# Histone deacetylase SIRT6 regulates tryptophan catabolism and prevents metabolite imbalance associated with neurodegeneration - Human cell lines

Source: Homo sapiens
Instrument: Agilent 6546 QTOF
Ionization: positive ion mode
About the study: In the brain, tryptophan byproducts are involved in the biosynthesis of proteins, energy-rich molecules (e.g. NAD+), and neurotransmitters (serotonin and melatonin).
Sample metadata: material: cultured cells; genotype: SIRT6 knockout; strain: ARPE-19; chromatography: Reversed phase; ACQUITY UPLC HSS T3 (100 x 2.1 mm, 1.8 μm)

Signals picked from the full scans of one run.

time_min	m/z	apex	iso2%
9.20	994.546	3.0e4	-
9.20	830.406	2.6e4	-
9.20	991.311	2.5e4	-
9.20	968.754	2.4e4	-
9.20	968.676	2.4e4	-
9.20	968.843	2.3e4	-
9.20	968.801	1.9e4	-
9.22	286.201	9.4e4	-
9.22	269.136	5.4e4	-
9.22	942.236	3.4e4	-
9.22	894.923	2.7e4	-
9.22	873.750	2.5e4	-
9.22	873.473	2.4e4	-
9.22	942.347	2.0e4	-
9.22	805.687	1.9e4	-
9.24	207.159	7.4e4	-
9.24	238.141	6.2e4	-
9.24	942.296	2.7e4	-
9.24	830.470	2.1e4	-
9.24	885.692	2.0e4	-
9.24	873.952	1.9e4	-
9.24	948.784	1.9e4	-
9.26	942.158	3.0e4	-
9.26	994.505	2.1e4	-
9.26	873.429	2.1e4	-
9.26	941.387	1.9e4	-
9.28	186.221	1.3e5	-
9.28	895.098	3.4e4	-
9.28	830.253	2.2e4	-
9.28	82.945	1.9e4	-
9.30	916.103	2.0e4	-
9.30	813.978	1.9e4	-
9.32	830.342	2.4e4	-
9.32	873.385	2.3e4	-
9.32	857.162	2.1e4	-
9.32	885.599	2.1e4	-
9.32	830.437	2.1e4	-
9.32	830.370	2.1e4	-
9.35	264.144	4.1e4	-
9.35	994.457	2.6e4	-
